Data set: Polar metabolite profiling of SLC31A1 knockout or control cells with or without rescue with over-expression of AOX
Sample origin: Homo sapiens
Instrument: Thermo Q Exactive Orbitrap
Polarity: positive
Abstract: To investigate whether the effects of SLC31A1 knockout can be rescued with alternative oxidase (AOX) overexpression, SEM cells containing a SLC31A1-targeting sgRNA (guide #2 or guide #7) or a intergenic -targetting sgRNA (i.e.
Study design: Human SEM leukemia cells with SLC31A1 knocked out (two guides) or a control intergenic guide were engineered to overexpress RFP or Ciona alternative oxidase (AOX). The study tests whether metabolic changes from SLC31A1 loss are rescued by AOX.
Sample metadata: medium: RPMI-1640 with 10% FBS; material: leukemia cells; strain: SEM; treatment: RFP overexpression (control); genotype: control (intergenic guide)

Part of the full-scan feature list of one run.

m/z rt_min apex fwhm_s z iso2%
630.147 11.59 4.3e4 41 - -
369.053 11.59 4.1e4 28 - -
259.093 11.59 3.4e4 15 - -
153.091 11.59 2.7e4 11 - -
613.155 11.62 2.1e5 14 1 11
343.065 11.62 7.3e4 17 - -
616.158 11.62 4.1e4 11 - -
641.145 11.62 3.9e4 8 - -
395.080 11.62 2.5e4 11 - -
409.097 11.64 2.4e5 61 - -
397.097 11.64 2.6e4 23 - -
263.087 11.67 2.0e5 15 - -
245.077 11.67 8.5e4 17 - -
177.160 11.67 2.5e4 14 - -
411.112 11.69 2.4e5 23 1 -
340.123 11.69 1.4e5 14 - -
249.072 11.69 1.3e5 14 - -
532.132 11.69 7.0e4 18 - -
142.939 11.69 5.2e4 12 - -
215.081 11.69 4.4e4 12 - -
514.121 11.69 4.0e4 21 - -
207.124 11.69 2.4e4 9 - -
166.086 11.69 2.4e4 26 - -
312.092 11.72 2.5e5 15 - -
208.093 11.72 1.9e5 35 - -
486.109 11.72 1.7e5 14 1 -
183.029 11.72 1.1e5 18 - -
277.055 11.72 8.8e4 20 - -
475.083 11.72 6.4e4 41 - -
506.944 11.72 5.4e4 21 - -
410.101 11.72 3.9e4 35 - -
572.144 11.72 3.8e4 84 - -
84.064 11.72 2.9e4 129 - -
333.021 11.72 2.8e4 15 - -
384.076 11.75 3.6e5 17 1 -
547.973 11.75 1.2e5 20 1 -
523.972 11.75 4.3e4 20 - -
280.066 11.75 4.2e4 12 - -
491.063 11.75 3.9e4 21 - -
370.077 11.75 3.7e4 37 - -
97.027 11.75 3.5e4 23 - -
481.081 11.75 2.8e4 6 - -
111.092 11.77 2.1e5 503 - -
231.098 11.77 1.4e5 11 - -
506.960 11.77 1.1e5 18 - -
389.032 11.77 9.3e4 31 - -
507.026 11.77 3.2e4 11 - -
119.090 11.77 2.8e4 9 - -
195.077 11.77 2.8e4 92 - -
466.012 11.80 2.7e5 20 1 -
356.081 11.80 2.3e5 58 - -
481.987 11.80 3.4e4 8 - -
152.057 11.82 2.6e5 20 - -
827.752 11.82 4.9e4 45 - -
302.050 11.82 4.8e4 41 - -
401.102 11.82 3.9e4 12 - -
406.058 11.82 3.3e4 52 - -
487.995 11.82 3.2e4 17 - -
317.048 11.85 2.3e5 35 1 -
427.108 11.85 6.3e4 57 - -
310.008 11.85 5.1e4 9 - -
830.671 11.85 4.7e4 25 - -
522.009 11.85 4.2e4 21 - -
315.067 11.85 3.5e4 12 - -
292.982 11.85 3.3e4 6 - -
421.097 11.85 3.1e4 18 - -
153.091 11.85 2.6e4 9 - -
188.176 11.87 2.9e5 64 1 -
370.097 11.87 1.1e5 17 - -
297.056 11.87 8.0e4 18 - -
507.054 11.87 7.9e4 21 - -
830.588 11.87 5.3e4 38 - -
830.422 11.87 4.9e4 23 - -
157.170 11.87 4.1e4 111 - -
388.086 11.87 3.7e4 35 - -
266.134 11.87 2.8e4 26 - -
432.076 11.87 2.4e4 14 - -
363.066 11.90 2.8e5 12 1 -
828.086 11.90 1.4e5 38 - -
827.919 11.90 1.2e5 34 3 -
993.903 11.90 8.0e4 38 - -
184.181 11.90 7.4e4 409 - -
516.120 11.90 7.4e4 91 - -
337.076 11.90 7.0e4 97 - -
215.016 11.90 5.5e4 12 - -
243.965 11.90 4.7e4 34 - -
301.066 11.90 4.3e4 23 - -
482.114 11.90 3.9e4 37 - -
256.030 11.90 3.7e4 14 - -
455.023 11.90 3.5e4 9 - -
152.092 11.90 3.4e4 21 - -
240.143 11.90 3.1e4 182 - -
823.926 11.90 2.9e4 9 - -
546.131 11.90 2.9e4 32 - -
126.055 11.90 2.8e4 14 - -
473.132 11.90 2.5e4 21 - -
190.035 11.90 2.4e4 14 - -
709.930 11.92 2.2e5 46 - -
993.301 11.92 1.1e5 11 - -
455.102 11.92 1.1e5 71 - -
